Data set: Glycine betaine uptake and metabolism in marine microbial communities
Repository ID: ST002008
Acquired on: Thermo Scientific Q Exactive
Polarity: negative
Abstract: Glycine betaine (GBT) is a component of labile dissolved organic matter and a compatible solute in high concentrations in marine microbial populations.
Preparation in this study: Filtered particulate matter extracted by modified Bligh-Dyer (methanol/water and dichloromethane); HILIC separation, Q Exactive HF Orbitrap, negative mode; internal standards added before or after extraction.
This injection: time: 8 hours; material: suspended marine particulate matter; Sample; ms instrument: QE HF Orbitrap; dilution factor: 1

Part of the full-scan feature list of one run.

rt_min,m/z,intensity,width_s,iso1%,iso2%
21.33,60.008,1.9e6,6,-,-
21.33,60.995,2.4e6,4,4,-
21.33,60.983,1.4e6,7,-,-
21.37,202.952,2.0e6,3,-,-
21.39,106.040,5.9e6,2,-,-
21.39,60.008,2.1e6,3,-,-
21.39,109.040,1.7e6,5,-,-
21.39,145.051,5.8e5,3,-,-
21.40,60.988,4.9e6,2,-,-
21.40,60.989,2.1e6,4,-,-
21.41,60.995,3.0e6,3,6,-
21.42,61.001,1.5e6,3,-,-
21.43,60.983,1.3e6,3,-,-
21.44,60.995,3.3e6,3,4,3
21.45,60.989,3.2e6,4,-,-
21.45,60.994,1.5e6,7,8,7
21.46,295.907,1.2e6,10,-,-
21.46,613.801,8.7e5,6,-,-
21.46,654.789,8.5e5,4,-,-
21.47,272.922,3.9e6,9,3,-
21.47,336.901,1.1e6,8,-,-
21.47,296.908,8.4e5,8,-,-
21.47,590.816,6.5e5,6,-,-
21.48,632.794,2.5e6,5,11,-
21.48,348.388,2.4e6,7,5,-
21.48,145.983,2.4e6,11,-,-
21.48,368.384,1.9e6,7,-,-
21.48,771.744,1.0e6,4,20,-
21.48,791.740,8.9e5,4,-,-
21.48,356.904,6.6e5,9,-,-
21.48,824.726,5.1e6,6,9,5
21.48,206.950,4.7e6,9,-,-
21.48,96.987,4.6e6,11,-,-
21.48,312.915,3.8e6,8,-,-
21.48,314.900,3.7e6,7,-,-
21.48,559.815,3.6e6,5,10,-
21.48,718.762,3.2e6,6,13,-
21.48,665.780,2.8e6,4,11,-
21.48,60.008,2.8e6,7,-,-
21.48,484.851,2.6e6,7,5,-
21.48,685.776,2.0e6,5,16,-
21.48,453.851,1.9e6,7,9,-
21.48,738.758,1.5e6,4,14,-
21.48,652.790,6.3e5,7,-,-
21.49,202.952,3.2e6,8,-,-
21.49,579.811,2.4e6,6,-,-
21.49,401.370,2.2e6,6,-,-
21.49,526.829,1.2e6,4,-,-
21.49,378.886,8.2e5,7,-,-
21.49,295.406,7.1e5,7,-,-
21.50,140.977,4.2e6,10,-,-
21.50,310.878,6.8e5,4,-,-
21.50,124.001,6.4e5,8,-,-
21.50,355.873,6.2e5,3,-,-
21.53,105.045,5.8e6,4,4,68
21.53,120.056,5.6e6,4,-,-
21.53,121.051,5.6e6,3,-,-
21.53,81.045,5.6e6,4,-,-
21.53,97.040,5.4e6,5,-,-
21.53,130.040,5.2e6,4,-,-
21.53,117.020,4.6e6,6,-,-
21.53,94.004,4.5e6,5,-,-
21.53,175.062,4.4e6,3,-,-
21.53,149.046,4.3e6,4,-,-
21.53,133.051,4.1e6,3,-,-
21.53,123.055,4.0e6,4,-,-
21.53,111.055,3.6e6,5,-,-
21.53,150.066,3.6e6,4,-,-
21.53,82.040,3.4e6,5,-,-
21.53,162.067,3.1e6,3,-,-
21.53,159.067,2.9e6,2,-,-
21.53,139.050,2.6e6,4,-,-
21.53,140.046,2.6e6,5,-,-
21.53,166.062,2.4e6,4,-,-
21.53,191.057,1.8e6,4,-,-
21.53,179.057,1.7e6,4,-,-
21.53,171.067,1.6e6,3,-,-
21.53,154.061,1.3e6,4,-,-
21.53,203.057,1.1e6,3,-,-
21.53,228.089,6.9e5,3,-,-
21.53,119.035,6.7e5,3,-,-
21.53,165.077,6.4e5,2,-,-
21.54,113.035,3.9e6,5,-,-
21.54,94.029,2.7e6,4,-,-
21.54,176.046,2.0e6,2,-,-
21.54,137.046,1.6e6,4,-,-
21.54,85.040,7.1e5,4,-,-
21.54,96.032,5.7e5,5,-,-
